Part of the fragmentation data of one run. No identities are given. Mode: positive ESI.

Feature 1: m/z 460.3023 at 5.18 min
(89.0540,3),
(97.0982,1),
(113.1279,1),
(133.0833,3),
(166.0870,1),
(177.1108,2),
(207.0992,1),
(210.1116,1),
(221.1361,1),
(232.1299,1),
(293.2204,1),
(351.2015,1),
(416.3600,1),
(419.2407,1),
(457.3515,8),
(457.8058,1),
(458.3542,5),
(460.3005,100)

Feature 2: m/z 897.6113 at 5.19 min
(285.2765,1),
(893.5810,1),
(893.6622,2),
(894.5920,1),
(894.6591,1),
(895.5604,1),
(897.6115,100)

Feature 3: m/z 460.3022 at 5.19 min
(89.0542,2),
(102.0638,1),
(133.0812,1),
(155.0951,2),
(164.1025,1),
(167.0633,1),
(319.3338,1),
(367.2458,1),
(395.3354,2),
(416.3582,1),
(417.3627,1),
(439.3458,1),
(443.3481,4),
(444.4222,1),
(457.3509,20),
(457.7879,1),
(458.3563,10),
(460.3010,100)

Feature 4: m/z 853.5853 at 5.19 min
(849.6310,1),
(850.5355,1),
(850.6257,1),
(851.5189,1),
(853.5856,100)

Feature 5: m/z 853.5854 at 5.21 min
(849.5391,1),
(849.6239,1),
(850.5281,1),
(850.5777,1),
(850.6337,1),
(851.5085,1),
(851.5747,1),
(853.5858,100)

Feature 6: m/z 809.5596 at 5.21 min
(495.2537,1),
(805.5469,1),
(805.6018,1),
(806.5877,1),
(807.5319,1),
(809.5600,100)

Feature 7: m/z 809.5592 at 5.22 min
(337.1014,1),
(450.3154,1),
(493.3495,1),
(495.2516,1),
(496.2647,1),
(764.5524,1),
(805.5203,1),
(805.5667,1),
(805.6125,2),
(806.4792,1),
(806.5451,1),
(807.5473,1),
(809.5597,100)

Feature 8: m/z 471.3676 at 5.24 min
(155.1429,2),
(157.0130,3),
(157.1282,1),
(161.1291,1),
(189.1617,1),
(195.1215,2),
(213.0011,2),
(251.1943,1),
(281.2455,2),
(299.2563,2),
(411.3234,2),
(411.3870,1),
(437.3446,5),
(453.3348,2),
(455.3552,10),
(468.3165,1),
(469.3324,4),
(471.3657,100)

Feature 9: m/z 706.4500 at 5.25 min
(133.0792,1),
(144.0757,2),
(166.0845,2),
(177.1123,2),
(214.1383,1),
(305.1647,1),
(331.1862,1),
(349.2750,2),
(365.1346,9),
(365.1865,2),
(366.1405,2),
(463.2480,1),
(702.4700,2),
(703.4352,3),
(703.4956,9),
(703.9645,4),
(704.4809,6),
(706.4487,100)

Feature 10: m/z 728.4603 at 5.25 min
(97.0992,4),
(117.0835,3),
(133.0817,4),
(183.0997,4),
(311.2915,4),
(411.3604,4),
(412.3601,4),
(417.2994,3),
(458.0718,4),
(705.8989,4),
(717.4670,4),
(725.3552,3),
(725.4816,29),
(725.6091,3),
(725.8309,6),
(725.9885,5),
(726.4922,10),
(728.4655,100)

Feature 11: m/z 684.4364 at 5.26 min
(89.0538,3),
(123.1067,1),
(133.0843,4),
(166.0890,1),
(175.0928,1),
(177.1099,2),
(188.1001,2),
(210.1169,1),
(337.0991,2),
(351.2263,1),
(366.1406,2),
(378.2772,1),
(411.3611,1),
(663.4188,1),
(681.4514,11),
(681.9572,7),
(682.4584,8),
(684.4348,100)

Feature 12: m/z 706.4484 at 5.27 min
(89.0545,2),
(97.0630,2),
(131.0422,2),
(144.0763,4),
(177.1643,2),
(337.0978,2),
(365.1336,15),
(365.1722,2),
(366.1409,3),
(412.3017,2),
(695.9567,2),
(702.4362,2),
(702.4863,5),
(703.4747,10),
(703.6513,2),
(703.9609,6),
(704.4674,4),
(706.4504,100)

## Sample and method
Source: Homo sapiens
MS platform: maXis
Run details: clinical group: healthy; material: skin
Dataset: DrugMetabolism
